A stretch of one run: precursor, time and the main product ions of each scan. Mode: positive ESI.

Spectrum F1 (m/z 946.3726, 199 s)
#peak_mz,int
351.1080,5.7
339.1093,5.7
207.0653,100.0
177.0548,65.7
175.0392,25.7
145.0281,5.0

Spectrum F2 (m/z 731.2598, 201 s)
#peak_mz,int
731.2517,30.3
687.2640,15.4
627.2400,8.6
583.2524,15.4
391.1484,12.0
364.1403,9.1
234.0738,100.0
232.0710,11.6
179.0560,11.4
140.0683,4.2

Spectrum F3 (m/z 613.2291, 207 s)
#peak_mz,int
613.2266,74.9
569.3302,6.7
452.1814,17.8
434.1669,7.2
317.1137,92.4
315.1342,16.4
313.1191,8.7
299.1021,39.5
273.1256,5.8
271.1076,20.2
208.0689,18.7
207.0654,25.0
162.0552,100.0
136.0758,31.7

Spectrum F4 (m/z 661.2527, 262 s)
#peak_mz,int
661.2508,50.3
619.2406,100.0
587.2100,5.0
559.2203,40.6
531.2203,4.0
472.1758,12.4

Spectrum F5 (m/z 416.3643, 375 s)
#peak_mz,int
416.3654,51.2
205.1223,4.4
192.1103,5.1
191.1069,22.8
178.0942,5.6
177.0914,9.1
152.0793,12.6
151.0756,100.0
150.0678,15.3

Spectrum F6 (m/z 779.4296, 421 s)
#peak_mz,int
667.5480,4.5
667.4516,100.0
387.2894,10.4
331.2635,18.4
93.0701,5.1

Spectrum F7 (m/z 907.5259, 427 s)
#peak_mz,int
629.2225,30.0
628.2172,19.0
597.1974,12.6
569.2041,100.0
541.2054,5.8
496.1715,12.0
495.1630,6.5

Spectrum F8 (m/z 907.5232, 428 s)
#peak_mz,int
629.2209,33.0
628.2200,16.1
597.1989,18.3
569.2038,100.0
541.2081,10.0
496.1703,15.2
495.1668,10.6
469.1878,5.0

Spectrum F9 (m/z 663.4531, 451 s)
#peak_mz,int
663.4501,4.6
607.3906,19.9
551.3290,42.2
495.2661,100.0
439.2040,61.1
383.1411,46.8
327.0779,29.2

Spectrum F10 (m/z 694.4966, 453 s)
#peak_mz,int
663.4540,38.8
607.3915,54.8
551.3292,57.2
495.2659,100.0
439.2035,50.7
383.1420,29.2
327.0780,12.7

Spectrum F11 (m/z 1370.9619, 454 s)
#peak_mz,int
663.4549,93.4
607.3895,52.3
574.4904,4.6
551.3290,55.8
495.2668,100.0
439.2043,45.6
383.1404,14.3

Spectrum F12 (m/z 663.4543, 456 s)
#peak_mz,int
663.4531,5.1
607.3910,23.8
551.3289,45.6
495.2660,100.0
439.2034,62.7
383.1409,47.5
327.0780,30.7

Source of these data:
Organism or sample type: Cucumis melo (melon)
Mass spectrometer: Q Exactive
Time: 5 days
Material: leaves
Treatment: Bacillus subtilis 3610 alone
Project: bacterized leaves
